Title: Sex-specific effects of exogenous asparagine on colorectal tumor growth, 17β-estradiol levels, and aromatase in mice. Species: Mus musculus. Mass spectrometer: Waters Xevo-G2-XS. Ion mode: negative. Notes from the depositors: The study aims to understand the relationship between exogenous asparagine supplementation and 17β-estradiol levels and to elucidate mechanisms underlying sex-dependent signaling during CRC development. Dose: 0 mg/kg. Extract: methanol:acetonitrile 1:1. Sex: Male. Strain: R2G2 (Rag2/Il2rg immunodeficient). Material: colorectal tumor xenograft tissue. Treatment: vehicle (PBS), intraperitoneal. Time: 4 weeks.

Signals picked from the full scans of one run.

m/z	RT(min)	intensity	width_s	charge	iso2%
126.002	1.34	1.0e3	10	-	-
878.586	1.34	9.4e2	5	-	-
241.039	1.34	9.2e2	3	-	-
228.049	1.35	2.4e3	10	-	-
723.481	1.35	1.6e3	3	-	-
830.593	1.35	1.3e3	8	-	-
820.518	1.35	1.2e3	6	-	-
146.964	1.35	1.1e3	11	-	-
800.553	1.35	1.1e3	11	-	-
803.570	1.35	1.0e3	2	-	-
210.157	1.35	9.4e2	18	-	-
255.232	1.35	6.8e3	3	-	-
245.029	1.35	5.8e3	3	-	-
333.254	1.35	5.6e3	16	-	-
795.519	1.35	4.1e3	3	-	-
116.927	1.35	2.6e3	39	-	-
377.243	1.35	1.9e3	14	-	-
798.534	1.35	1.8e3	17	-	-
729.554	1.35	1.1e3	2	-	-
876.582	1.35	9.1e2	21	-	-
801.559	1.36	2.0e3	10	-	-
844.577	1.36	1.8e3	9	-	-
248.077	1.36	1.7e3	9	-	-
853.661	1.36	1.3e3	6	-	-
822.535	1.36	1.0e3	4	-	-
300.037	1.36	9.1e2	15	-	-
857.687	1.36	2.0e3	12	-	-
904.612	1.36	1.8e3	8	-	-
260.067	1.36	9.1e2	4	-	-
723.473	1.37	1.2e3	8	-	-
730.573	1.37	1.1e3	4	-	-
291.167	1.37	9.8e2	4	-	-
240.166	1.37	9.2e2	2	-	-
800.548	1.37	1.1e3	10	-	-
845.579	1.37	1.1e3	4	-	-
766.532	1.37	1.1e3	7	-	-
536.500	1.37	9.8e2	2	-	-
259.117	1.37	9.6e2	3	-	-
886.597	1.37	9.4e2	7	-	-
942.530	1.37	9.4e2	2	-	-
892.645	1.37	9.3e2	22	-	-
315.252	1.38	5.4e3	15	1	-
218.026	1.38	4.7e3	2	-	-
856.682	1.38	3.7e3	29	-	-
257.074	1.38	3.6e3	2	-	-
855.672	1.38	3.0e3	13	-	-
888.616	1.38	1.9e3	5	-	-
922.701	1.38	1.7e3	7	1	-
206.011	1.38	1.4e3	9	-	-
873.672	1.38	1.4e3	10	-	-
809.663	1.38	1.4e3	13	-	-
881.526	1.38	1.2e3	7	-	-
832.489	1.38	1.1e3	4	-	-
918.672	1.38	1.1e3	9	1	-
193.022	1.38	1.1e3	4	-	-
858.685	1.38	1.1e3	7	-	-
325.182	1.38	2.8e3	72	-	-
201.147	1.38	1.8e3	14	-	-
871.660	1.38	1.8e3	9	1	-
762.541	1.38	1.7e3	11	-	-
902.597	1.38	9.1e2	25	-	-
852.654	1.39	2.1e3	12	-	-
758.579	1.39	1.6e3	2	-	-
828.648	1.39	1.6e3	12	1	-
756.581	1.39	1.3e3	6	-	-
826.638	1.39	1.1e3	11	-	-
280.232	1.39	1.0e3	4	-	-
815.498	1.39	9.9e2	8	-	-
207.006	1.39	6.5e3	15	-	-
854.668	1.39	5.8e3	12	-	-
127.997	1.39	3.1e3	10	-	-
463.280	1.39	2.4e3	15	-	-
285.203	1.39	1.3e3	5	-	-
805.583	1.39	1.0e3	3	-	-
254.144	1.39	9.4e2	10	-	-
751.529	1.39	9.2e2	4	-	-
892.640	1.39	8.9e2	6	-	-
179.995	1.40	4.4e3	16	-	-
707.483	1.40	4.3e3	7	-	-
257.077	1.40	3.6e3	8	-	-
234.075	1.40	3.0e3	14	-	-
733.499	1.40	2.8e3	29	1	-
808.662	1.40	2.6e3	12	-	-
920.688	1.40	2.6e3	8	1	-
868.683	1.40	2.2e3	13	1	-
739.500	1.40	1.6e3	2	-	-
233.151	1.40	1.2e3	5	-	-
729.559	1.40	1.1e3	3	-	-
284.264	1.40	1.1e3	5	-	-
149.034	1.40	1.0e3	32	-	-
832.618	1.40	9.9e2	7	-	-
174.057	1.40	9.4e2	9	-	-
214.070	1.40	7.7e3	77	-	-
255.229	1.40	7.1e3	8	-	-
735.514	1.40	2.2e3	9	-	-
810.580	1.40	2.2e3	6	1	-
870.694	1.40	1.8e3	18	-	-
192.016	1.40	1.5e3	10	-	-
760.531	1.40	9.2e2	5	-	-
178.045	1.41	9.9e2	6	-	-
437.266	1.41	2.4e3	26	-	-
717.464	1.41	1.3e3	7	-	-
719.483	1.42	4.2e3	16	-	-
380.018	1.42	1.6e3	4	-	-
586.250	1.42	9.5e2	4	-	-
377.018	1.42	9.3e2	4	-	-
934.526	1.44	1.4e3	14	-	-
701.533	1.44	1.3e3	4	-	-
308.980	1.44	9.8e2	10	-	-
218.029	1.44	7.0e3	5	-	-
961.554	1.44	1.1e3	20	1	-
297.025	1.45	4.2e3	6	-	-
935.538	1.45	2.2e3	11	-	-
883.526	1.45	1.3e3	10	-	-
861.567	1.45	1.1e3	10	-	-
933.523	1.45	2.5e3	13	-	-
737.009	1.45	9.0e2	11	-	-
290.165	1.46	1.7e3	3	-	-
974.700	1.46	3.9e3	12	1	-
679.446	1.46	2.0e3	3	-	-
860.568	1.46	2.0e3	15	-	-
322.011	1.46	1.5e3	10	-	-
939.571	1.47	5.4e3	10	1	22
382.053	1.47	4.3e3	9	-	-
1075.568	1.47	2.3e3	10	1	38
883.507	1.47	1.2e3	2	-	-
813.650	1.47	9.7e2	6	-	-
972.689	1.47	5.1e3	11	1	-
328.044	1.47	4.6e3	9	-	-
863.585	1.47	3.6e3	14	-	-
909.525	1.47	1.9e3	11	1	-
1169.149	1.47	1.7e3	7	-	-
970.671	1.47	1.7e3	11	1	-
715.023	1.47	9.6e2	5	-	-
497.165	1.47	9.5e2	17	-	-
813.658	1.48	1.1e3	5	-	-
897.582	1.48	9.5e2	11	-	-
203.019	1.48	9.4e2	1	-	-
906.616	1.48	9.0e2	2	-	-
677.074	1.48	7.7e3	8	-	-
841.100	1.48	2.5e3	8	1	-
699.055	1.48	2.0e3	10	-	-
658.090	1.48	1.8e3	8	1	-
976.705	1.48	1.3e3	6	1	-
364.998	1.49	5.0e3	10	-	-
1005.124	1.49	2.8e3	8	1	-
864.588	1.49	2.4e3	12	1	-
735.510	1.49	1.6e3	3	-	-
82.960	1.49	9.1e2	13	-	-
329.038	1.49	3.8e3	9	1	-
1147.171	1.49	1.6e3	7	1	-
657.089	1.50	7.9e3	7	-	-
862.581	1.50	7.4e3	13	-	-
678.075	1.50	1.9e3	9	-	-
983.143	1.50	7.2e3	7	1	39
735.519	1.50	1.7e3	4	-	-
679.071	1.51	2.0e3	8	-	-
946.668	1.51	1.3e3	10	-	-
857.689	1.51	1.2e3	3	-	-
1007.123	1.51	1.1e3	7	-	-
883.521	1.51	1.1e3	2	1	-
715.032	1.51	9.7e2	3	-	-
79.956	1.51	4.6e3	17	-	-
529.017	1.51	2.1e3	9	-	-
693.046	1.51	1.5e3	9	-	-
910.531	1.51	1.2e3	6	-	-
836.583	1.51	9.6e2	2	-	-
255.232	1.53	6.6e3	4	-	-
513.046	1.53	3.2e3	9	-	-
355.043	1.53	2.8e3	9	-	-
937.552	1.53	2.8e3	11	-	-
139.005	1.53	1.3e3	14	-	-
1103.592	1.53	1.1e3	10	1	-
284.267	1.53	9.4e2	3	-	-
535.030	1.53	3.7e3	11	-	-
166.017	1.53	1.4e3	2	-	-
405.102	1.53	1.1e3	4	-	-
863.079	1.53	9.7e2	8	-	-
333.050	1.54	2.1e3	11	-	-
721.044	1.54	1.3e3	4	-	-
946.680	1.54	1.2e3	4	-	-
551.004	1.54	1.1e3	11	-	-
1118.627	1.54	9.5e2	8	-	-
857.494	1.54	9.2e2	8	-	-
287.223	1.54	1.1e3	4	-	-
871.691	1.55	9.0e2	4	-	-
834.555	1.55	1.3e3	2	-	-
246.104	1.55	1.3e3	9	-	-
715.022	1.55	1.2e3	3	-	-
914.549	1.55	9.6e2	9	-	-
938.561	1.56	1.7e3	14	-	-
976.710	1.56	1.3e3	9	-	-
231.002	1.56	1.1e3	13	-	-
715.030	1.56	1.1e3	3	-	-
366.994	1.56	1.1e3	10	-	-
428.068	1.56	9.5e2	11	-	-
388.024	1.56	9.3e2	13	-	-
721.036	1.57	1.3e3	12	-	-
294.066	1.57	1.3e3	7	-	-
896.577	1.58	1.6e3	16	-	-
219.040	1.58	9.7e2	6	-	-
952.581	1.58	1.6e3	11	1	-
694.467	1.58	1.5e3	3	-	-
321.051	1.58	1.4e3	11	-	-
812.649	1.59	2.3e3	14	-	-
922.590	1.59	1.2e3	10	1	-
205.026	1.59	5.0e3	15	-	-
954.597	1.59	1.6e3	17	-	-
796.518	1.59	9.4e2	7	-	-
728.552	1.60	1.7e3	4	-	-
970.662	1.60	9.3e2	2	-	-
679.452	1.60	4.3e3	17	1	-
284.264	1.60	1.7e3	2	-	-
870.703	1.60	1.7e3	9	-	-
762.533	1.60	1.5e3	2	-	-
813.653	1.60	1.2e3	7	-	-
717.470	1.60	1.1e3	9	-	-
431.108	1.60	9.8e2	13	-	-
786.634	1.60	9.0e2	18	-	-
707.484	1.61	6.2e3	19	-	-
719.484	1.61	4.2e3	9	-	-
721.497	1.61	3.2e3	26	-	-
758.578	1.61	2.9e3	15	-	-
210.983	1.61	2.7e3	11	-	-
735.514	1.61	2.3e3	15	-	-
487.191	1.61	1.7e3	7	-	-
798.534	1.61	1.2e3	4	-	-
227.200	1.61	1.2e3	3	-	-
814.661	1.61	1.2e3	20	-	-
792.562	1.61	1.1e3	3	-	-
596.522	1.61	1.1e3	25	-	-
980.610	1.61	9.4e2	14	-	-
698.555	1.61	3.4e3	11	-	-
904.622	1.61	1.3e3	2	-	-
341.085	1.61	1.3e3	15	-	-
714.501	1.61	1.2e3	6	-	-
989.596	1.61	1.0e3	5	-	-
542.192	1.62	2.8e3	8	-	-
702.539	1.62	2.0e3	38	-	-
809.664	1.62	1.1e3	13	-	-
260.031	1.62	1.0e3	2	-	-
898.567	1.62	9.5e2	3	-	-
405.107	1.63	1.8e3	13	-	-
864.599	1.63	1.8e3	1	-	-
828.649	1.63	1.5e3	14	1	-
877.575	1.63	1.4e3	2	-	-
734.509	1.63	1.3e3	5	-	-
996.618	1.63	1.3e3	5	-	-
872.693	1.63	9.0e2	5	-	-
181.048	1.63	3.4e3	10	-	-
169.085	1.63	1.8e3	10	-	-
199.095	1.63	1.6e3	5	-	-
166.017	1.63	1.4e3	4	-	-
756.589	1.63	1.2e3	2	-	-
729.557	1.63	1.0e3	6	-	-
953.590	1.63	1.0e3	5	-	-
765.510	1.63	9.3e2	5	-	-
217.045	1.63	9.1e2	3	-	-
215.163	1.64	5.6e3	13	1	-
693.469	1.64	5.0e3	16	-	-
287.087	1.64	3.3e3	6	1	-
708.486	1.64	3.0e3	16	-	-
447.133	1.64	2.3e3	13	-	-
956.614	1.64	1.7e3	11	-	-
815.501	1.64	1.4e3	11	-	-
344.089	1.64	1.3e3	3	-	-
797.538	1.64	1.3e3	3	-	-
696.652	1.64	1.1e3	3	-	-
711.481	1.64	2.7e3	2	-	-
313.088	1.64	1.8e3	10	-	-
166.014	1.64	1.5e3	8	-	-
799.540	1.64	1.3e3	7	-	-
301.096	1.64	1.2e3	4	-	-
364.066	1.64	9.6e2	4	-	-
203.020	1.65	2.6e3	14	-	-
129.018	1.65	2.6e3	22	-	-
294.069	1.65	1.7e3	3	-	-
113.023	1.65	1.5e3	11	-	-
344.082	1.65	1.4e3	5	-	-
766.537	1.65	1.3e3	7	-	-
578.333	1.65	1.2e3	9	-	-
646.609	1.65	9.5e2	10	-	-
817.497	1.65	9.3e2	6	-	-
994.585	1.65	9.0e2	2	-	-
190.085	1.65	7.8e3	12	-	-
234.075	1.65	5.5e3	14	1	-
476.276	1.65	3.3e3	16	1	-
311.167	1.65	2.9e3	50	-	-
665.437	1.65	2.6e3	13	1	-
192.023	1.65	2.6e3	14	-	-
694.472	1.65	2.0e3	16	-	-
206.022	1.65	1.7e3	10	-	-
699.558	1.65	1.6e3	8	-	-
474.260	1.65	1.0e3	17	-	-
538.515	1.65	9.0e2	4	-	-
356.102	1.66	6.1e3	11	1	-
432.132	1.66	5.8e3	9	-	-
743.524	1.66	3.6e3	16	-	-
253.215	1.66	3.4e3	11	-	-
377.133	1.66	2.3e3	9	-	-
178.048	1.66	1.8e3	15	-	-
536.502	1.66	1.8e3	17	-	-
730.568	1.66	1.5e3	16	-	-
227.200	1.66	1.4e3	26	-	-
277.057	1.66	1.3e3	8	-	-
871.702	1.66	1.2e3	11	-	-
193.049	1.66	1.1e3	7	-	-
737.497	1.66	1.0e3	7	-	-
593.169	1.66	3.0e3	7	1	-
125.034	1.66	1.9e3	5	-	-
197.079	1.66	1.5e3	5	-	-
397.223	1.66	1.4e3	19	-	-
1044.605	1.66	1.3e3	8	-	-
902.590	1.66	1.2e3	2	-	-
727.506	1.66	1.0e3	3	-	-
713.998	1.66	1.0e3	4	-	-
594.168	1.66	9.7e2	6	-	-
860.570	1.67	2.0e3	8	-	-
183.101	1.67	1.3e3	9	-	-
648.625	1.67	1.3e3	23	-	-
552.319	1.67	1.3e3	10	-	-
708.647	1.67	1.2e3	30	1	-
799.553	1.67	1.1e3	2	-	-
980.767	1.67	1.0e3	13	-	-
107.035	1.67	9.4e2	8	-	-
885.546	1.67	9.1e2	3	-	-
285.096	1.67	4.3e3	13	-	-
159.100	1.67	3.0e3	7	-	-
256.234	1.67	2.9e3	31	-	-
242.083	1.67	2.7e3	9	-	-
263.031	1.67	2.5e3	3	-	-
857.683	1.67	1.9e3	19	-	-
284.267	1.67	1.8e3	5	-	-
433.135	1.67	1.6e3	9	-	-
739.505	1.67	1.5e3	8	-	-
91.054	1.67	1.2e3	10	-	-
149.022	1.67	1.2e3	24	-	-
924.602	1.67	1.1e3	14	-	-
763.537	1.67	1.0e3	6	-	-
674.515	1.67	1.0e3	5	-	-
233.151	1.67	9.6e2	11	-	-
200.091	1.68	5.4e3	15	-	-
343.088	1.68	4.0e3	11	-	-
287.219	1.68	2.1e3	6	-	-
280.235	1.68	1.8e3	8	-	-
294.066	1.68	1.6e3	9	-	-
1069.623	1.68	1.1e3	3	1	92
811.687	1.68	1.0e3	3	-	-
151.038	1.68	1.0e3	33	-	-
920.601	1.68	9.9e2	3	-	-
269.247	1.68	9.6e2	12	-	-
813.651	1.68	8.9e2	2	-	-
280.050	1.68	5.9e3	10	-	-
694.632	1.68	1.9e3	15	-	-
506.286	1.68	1.8e3	12	-	-
902.604	1.68	1.2e3	3	-	-
583.510	1.68	1.0e3	13	-	-
167.106	1.69	4.8e3	11	-	-
148.038	1.69	3.9e3	26	-	-
761.532	1.69	3.2e3	42	-	-
257.100	1.69	2.3e3	14	-	-
327.218	1.69	1.9e3	17	-	-
714.495	1.69	1.5e3	9	-	-
859.690	1.69	1.2e3	11	-	-
204.014	1.69	1.2e3	14	-	-
271.081	1.69	1.0e3	7	-	-
255.121	1.69	1.0e3	4	-	-
930.577	1.69	9.2e2	2	-	-
330.235	1.69	3.3e3	14	1	-
215.054	1.69	1.3e3	5	-	-
715.494	1.69	1.1e3	20	-	-
166.017	1.69	1.1e3	3	-	-
282.248	1.70	2.5e3	3	-	-
803.572	1.70	1.8e3	8	-	-
870.691	1.70	1.7e3	6	-	-
353.195	1.70	1.4e3	2	-	-
1044.607	1.70	1.1e3	3	-	-
884.546	1.70	1.1e3	8	-	-
1069.613	1.70	1.0e3	14	1	-
229.105	1.70	9.4e2	3	-	-
332.057	1.70	1.5e3	12	-	-
154.946	1.70	1.3e3	20	-	-
734.511	1.70	1.1e3	22	-	-
218.047	1.71	3.6e3	14	-	-
188.135	1.71	1.5e3	12	-	-
1045.606	1.71	1.4e3	12	-	-
865.601	1.71	1.2e3	8	-	-
889.621	1.71	1.2e3	13	-	-
304.809	1.71	9.0e2	27	-	-
802.567	1.71	3.9e3	7	-	-
714.505	1.71	1.5e3	4	-	-
798.540	1.71	1.4e3	13	-	-
298.076	1.71	1.3e3	4	-	-
819.530	1.71	1.1e3	3	-	-
841.612	1.71	1.0e3	2	-	-
217.002	1.71	9.7e2	3	-	-
333.206	1.72	1.3e3	16	-	-
400.090	1.72	1.1e3	7	-	-
1046.623	1.72	9.6e2	14	1	-
990.614	1.72	9.5e2	13	-	-
